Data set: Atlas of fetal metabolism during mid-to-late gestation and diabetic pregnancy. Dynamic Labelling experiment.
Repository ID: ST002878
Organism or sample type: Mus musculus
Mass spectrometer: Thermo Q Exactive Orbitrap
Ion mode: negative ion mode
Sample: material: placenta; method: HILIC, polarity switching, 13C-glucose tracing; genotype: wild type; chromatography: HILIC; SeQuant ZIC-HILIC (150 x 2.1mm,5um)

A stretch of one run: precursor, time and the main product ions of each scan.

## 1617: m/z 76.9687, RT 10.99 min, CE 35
<pre>
59.966:0.007
76.969:1.000
</pre>

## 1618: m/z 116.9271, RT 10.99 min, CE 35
<pre>
60.992:0.023
70.020:0.007
73.028:0.120
99.007:0.011
99.924:0.203
116.927:1.000
</pre>

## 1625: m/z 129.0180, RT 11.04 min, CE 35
<pre>
58.993:0.445
68.994:0.400
70.886:0.036
85.028:1.000
116.133:0.033
117.842:0.037
117.850:0.030
129.018:0.100
</pre>

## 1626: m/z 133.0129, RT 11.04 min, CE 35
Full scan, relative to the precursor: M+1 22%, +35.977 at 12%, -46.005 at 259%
<pre>
71.012:0.495
72.992:0.094
88.011:0.103
89.014:0.074
89.023:0.090
101.982:0.052
115.002:1.000
115.919:0.518
133.013:0.317
</pre>

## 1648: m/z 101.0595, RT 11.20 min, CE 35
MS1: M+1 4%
<pre>
56.994:0.050
57.033:0.016
60.992:0.014
101.059:1.000
</pre>

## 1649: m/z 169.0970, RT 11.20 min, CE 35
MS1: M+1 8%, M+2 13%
<pre>
51.999:0.020
59.061:0.025
68.013:0.025
71.012:0.076
78.958:0.033
87.007:0.030
96.968:0.042
125.096:0.043
148.046:0.024
169.097:1.000
</pre>

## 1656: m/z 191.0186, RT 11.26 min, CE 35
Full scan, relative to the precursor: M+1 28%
<pre>
72.992:0.061
73.028:0.068
85.028:0.362
87.007:0.309
111.007:1.000
117.018:0.103
129.018:0.101
154.997:0.077
173.008:0.080
191.019:0.104
</pre>

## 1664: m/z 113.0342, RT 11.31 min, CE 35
<pre>
68.994:1.000
69.024:0.201
85.028:0.155
86.001:0.089
94.979:0.194
113.035:0.096
</pre>

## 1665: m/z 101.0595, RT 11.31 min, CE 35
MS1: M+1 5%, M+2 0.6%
<pre>
57.033:0.769
59.450:0.804
84.032:0.938
91.186:1.000
</pre>

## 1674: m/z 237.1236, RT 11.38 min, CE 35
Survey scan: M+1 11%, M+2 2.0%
<pre>
78.958:0.149
94.979:0.021
193.134:0.156
218.911:0.098
237.124:1.000
</pre>

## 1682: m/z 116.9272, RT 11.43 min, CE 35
<pre>
60.992:0.008
73.028:0.052
99.008:0.006
99.924:0.208
116.927:1.000
</pre>

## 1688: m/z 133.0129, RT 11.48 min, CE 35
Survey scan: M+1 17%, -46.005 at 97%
<pre>
71.012:0.414
72.992:0.099
75.008:0.061
89.023:0.058
95.964:0.054
115.002:1.000
115.919:0.595
133.013:0.427
</pre>

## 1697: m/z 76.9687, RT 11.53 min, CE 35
<pre>
59.966:0.007
76.969:1.000
</pre>

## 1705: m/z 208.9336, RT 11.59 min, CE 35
<pre>
50.018:0.177
55.037:0.172
58.003:0.185
78.958:0.189
80.002:0.230
169.097:1.000
173.963:0.195
</pre>

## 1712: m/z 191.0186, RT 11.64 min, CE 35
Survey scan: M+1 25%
<pre>
57.033:0.023
85.028:0.305
87.007:0.460
111.007:1.000
129.018:0.068
191.019:0.072
</pre>

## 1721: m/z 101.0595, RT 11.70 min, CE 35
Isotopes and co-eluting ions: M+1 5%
<pre>
56.994:0.032
74.023:0.010
101.059:1.000
</pre>

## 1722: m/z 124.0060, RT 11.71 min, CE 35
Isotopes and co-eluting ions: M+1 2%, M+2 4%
<pre>
79.956:0.400
124.006:1.000
</pre>

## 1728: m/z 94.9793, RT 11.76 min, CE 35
<pre>
76.969:1.000
94.979:0.611
</pre>

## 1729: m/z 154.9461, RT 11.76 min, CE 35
<pre>
76.969:0.010
136.935:0.005
154.946:1.000
</pre>

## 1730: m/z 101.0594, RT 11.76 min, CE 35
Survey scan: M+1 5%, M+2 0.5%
<pre>
53.566:0.865
54.472:0.734
63.627:0.802
67.770:0.760
78.875:1.000
89.149:0.904
</pre>

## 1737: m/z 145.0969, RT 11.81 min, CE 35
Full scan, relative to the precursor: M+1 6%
<pre>
99.091:0.006
145.097:1.000
</pre>

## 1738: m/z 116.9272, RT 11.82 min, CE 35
<pre>
60.992:0.007
73.028:0.048
99.007:0.005
99.924:0.201
116.927:1.000
</pre>

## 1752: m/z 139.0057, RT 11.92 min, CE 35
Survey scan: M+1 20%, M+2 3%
<pre>
55.397:0.045
58.589:0.042
61.427:0.035
64.298:0.038
64.445:0.040
65.736:0.040
66.143:0.040
73.028:0.147
78.958:1.000
91.183:0.043
101.221:0.047
113.934:0.046
</pre>

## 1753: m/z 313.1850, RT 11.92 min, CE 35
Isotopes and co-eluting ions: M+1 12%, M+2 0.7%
<pre>
145.097:1.000
</pre>

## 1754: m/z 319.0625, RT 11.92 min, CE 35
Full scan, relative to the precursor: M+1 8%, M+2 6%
<pre>
145.097:1.000
154.946:0.224
172.957:0.185
</pre>

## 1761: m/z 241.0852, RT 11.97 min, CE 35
<pre>
78.958:0.360
87.007:0.135
96.968:0.396
145.097:1.000
197.153:0.117
230.752:0.119
</pre>

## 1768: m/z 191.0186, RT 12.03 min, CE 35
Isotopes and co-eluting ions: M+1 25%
<pre>
57.033:0.025
85.028:0.302
87.007:0.501
111.007:1.000
129.018:0.055
191.018:0.076
</pre>

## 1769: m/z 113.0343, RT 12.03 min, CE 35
<pre>
68.994:1.000
76.969:0.099
105.945:0.083
113.034:0.153
</pre>

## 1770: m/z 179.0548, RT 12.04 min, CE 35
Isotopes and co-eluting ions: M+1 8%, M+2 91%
<pre>
78.957:0.377
87.007:0.725
108.932:0.406
117.019:0.304
122.966:0.389
136.176:0.296
140.977:0.470
161.044:0.593
179.055:1.000
</pre>

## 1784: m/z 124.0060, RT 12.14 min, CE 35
<pre>
56.047:0.021
79.956:0.438
92.871:0.027
124.006:1.000
</pre>

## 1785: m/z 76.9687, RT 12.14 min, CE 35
<pre>
75.961:0.072
76.969:1.000
</pre>

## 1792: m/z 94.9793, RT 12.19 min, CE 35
<pre>
76.969:1.000
94.979:0.578
</pre>

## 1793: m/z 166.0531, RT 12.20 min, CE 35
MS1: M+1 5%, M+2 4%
<pre>
79.956:0.336
80.964:0.034
166.053:1.000
</pre>

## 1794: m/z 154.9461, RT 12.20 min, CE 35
<pre>
76.969:0.009
136.935:0.008
154.946:1.000
</pre>

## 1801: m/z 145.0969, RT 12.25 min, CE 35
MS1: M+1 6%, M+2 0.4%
<pre>
101.060:0.015
145.097:1.000
</pre>

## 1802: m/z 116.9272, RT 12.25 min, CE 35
<pre>
60.992:0.005
73.028:0.034
99.924:0.201
116.927:1.000
</pre>

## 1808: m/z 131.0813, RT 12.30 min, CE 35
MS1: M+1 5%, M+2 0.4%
<pre>
87.044:0.022
113.071:0.005
131.081:1.000
</pre>

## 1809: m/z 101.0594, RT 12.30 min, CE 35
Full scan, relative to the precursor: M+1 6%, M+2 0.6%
<pre>
53.919:0.010
56.994:0.040
60.992:0.013
101.059:1.000
</pre>

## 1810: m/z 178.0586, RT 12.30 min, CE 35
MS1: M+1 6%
<pre>
67.029:0.009
81.044:0.009
83.060:0.010
108.055:0.040
110.071:0.035
112.039:0.024
114.055:0.009
130.037:0.013
133.840:0.009
148.048:0.149
151.999:0.008
176.042:0.062
178.059:1.000
</pre>

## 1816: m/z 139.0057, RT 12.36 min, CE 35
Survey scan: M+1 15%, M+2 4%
<pre>
67.052:0.049
73.028:0.390
73.104:0.060
78.958:1.000
102.856:0.066
113.934:0.063
</pre>

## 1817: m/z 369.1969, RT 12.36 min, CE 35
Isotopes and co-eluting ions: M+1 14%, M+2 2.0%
<pre>
131.081:1.000
154.946:0.022
156.077:0.079
172.957:0.025
173.103:0.583
</pre>

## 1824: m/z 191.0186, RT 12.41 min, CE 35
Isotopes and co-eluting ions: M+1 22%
<pre>
57.033:0.028
72.992:0.024
85.028:0.351
87.007:0.564
111.007:1.000
129.018:0.073
191.018:0.076
</pre>

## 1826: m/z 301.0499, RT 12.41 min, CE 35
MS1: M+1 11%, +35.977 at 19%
<pre>
52.908:0.024
71.902:0.022
92.880:0.026
126.146:0.027
178.059:1.000
195.086:0.140
238.920:0.026
275.069:0.034
282.896:0.078
284.024:0.046
</pre>

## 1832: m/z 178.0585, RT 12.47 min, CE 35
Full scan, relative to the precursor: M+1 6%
<pre>
70.074:0.310
78.958:0.494
87.007:1.000
122.966:0.617
136.132:0.319
140.976:0.559
156.920:0.383
159.921:0.302
161.044:0.813
</pre>

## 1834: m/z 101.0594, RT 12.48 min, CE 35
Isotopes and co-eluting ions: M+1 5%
<pre>
55.159:0.912
58.032:0.900
63.998:1.000
66.689:0.935
68.920:0.941
73.569:0.911
73.790:0.868
96.464:0.892
</pre>

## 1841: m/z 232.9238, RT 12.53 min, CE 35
<pre>
214.912:1.000
232.924:0.772
</pre>

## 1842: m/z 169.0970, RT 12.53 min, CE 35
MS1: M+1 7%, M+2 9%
<pre>
69.933:0.022
71.012:0.086
82.029:0.020
100.908:0.022
125.096:0.052
169.097:1.000
</pre>

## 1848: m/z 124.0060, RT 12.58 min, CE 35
<pre>
51.948:0.057
79.956:0.528
109.024:0.088
124.006:1.000
</pre>

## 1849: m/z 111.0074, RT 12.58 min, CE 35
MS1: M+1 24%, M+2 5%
<pre>
58.970:0.068
68.994:1.000
76.969:0.150
94.979:0.132
104.958:0.069
</pre>

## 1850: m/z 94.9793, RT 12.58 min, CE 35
<pre>
76.969:1.000
94.979:0.554
</pre>

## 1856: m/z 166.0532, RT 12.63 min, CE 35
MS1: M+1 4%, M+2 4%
<pre>
79.956:0.345
80.964:0.027
166.053:1.000
</pre>
